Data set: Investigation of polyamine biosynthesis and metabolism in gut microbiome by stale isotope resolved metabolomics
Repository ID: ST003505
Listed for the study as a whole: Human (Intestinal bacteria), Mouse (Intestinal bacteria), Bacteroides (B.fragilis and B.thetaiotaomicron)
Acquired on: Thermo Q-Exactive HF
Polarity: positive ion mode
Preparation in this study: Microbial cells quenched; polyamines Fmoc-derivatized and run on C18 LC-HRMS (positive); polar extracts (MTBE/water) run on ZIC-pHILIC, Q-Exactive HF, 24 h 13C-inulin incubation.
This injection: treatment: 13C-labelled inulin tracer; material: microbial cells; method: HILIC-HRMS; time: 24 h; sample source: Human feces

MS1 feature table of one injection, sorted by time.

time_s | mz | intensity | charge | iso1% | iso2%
1198 | 149.0447 | 2.2e5 | - | - | -
1199 | 592.8283 | 2.6e5 | - | - | -
1199 | 643.8378 | 1.8e5 | - | - | -
1199 | 486.8382 | 2.4e5 | - | - | -
1199 | 614.8101 | 1.7e5 | - | - | -
1200 | 380.8999 | 9.6e5 | - | - | -
1200 | 526.8828 | 7.3e5 | - | - | -
1200 | 236.9216 | 1.7e5 | - | - | -
1200 | 128.9932 | 1.8e5 | - | - | -
1200 | 273.1668 | 1.3e5 | - | - | -
1201 | 74.0971 | 1.6e6 | - | - | -
1201 | 64.0166 | 1.3e6 | 1 | 4 | -
1201 | 128.9574 | 3.2e5 | - | - | -
1202 | 128.9152 | 1.5e5 | - | - | -
1202 | 80.0501 | 1.1e6 | - | - | -
1202 | 716.8288 | 3.1e5 | - | - | -
1202 | 274.9355 | 2.8e5 | - | - | -
1202 | 676.8104 | 2.1e5 | - | - | -
1202 | 402.8819 | 1.4e6 | - | - | -
1202 | 424.8638 | 9.0e5 | - | - | -
1202 | 486.8643 | 7.8e5 | - | - | -
1202 | 464.8824 | 7.5e5 | - | - | -
1202 | 446.8458 | 7.3e5 | - | - | -
1202 | 208.9383 | 4.2e5 | - | - | -
1202 | 508.8464 | 3.4e5 | 1 | 10 | -
1202 | 358.8921 | 3.3e5 | - | - | -
1202 | 530.8286 | 2.2e5 | - | - | -
1202 | 601.8468 | 2.1e5 | - | - | -
1202 | 738.8108 | 1.8e5 | - | - | -
1202 | 800.8110 | 1.6e5 | - | - | -
1203 | 64.0166 | 1.4e6 | - | - | -
1203 | 548.8647 | 6.2e5 | - | - | -
1203 | 559.8557 | 1.7e5 | - | - | -
1203 | 694.8469 | 1.5e5 | - | - | -
1203 | 74.0971 | 1.7e6 | - | - | -
1204 | 674.8378 | 1.5e5 | - | - | -
1205 | 80.0500 | 2.0e6 | - | - | -
1205 | 133.0858 | 1.6e6 | - | - | -
1205 | 136.0214 | 1.2e6 | - | - | -
1205 | 60.0452 | 8.0e5 | - | - | -
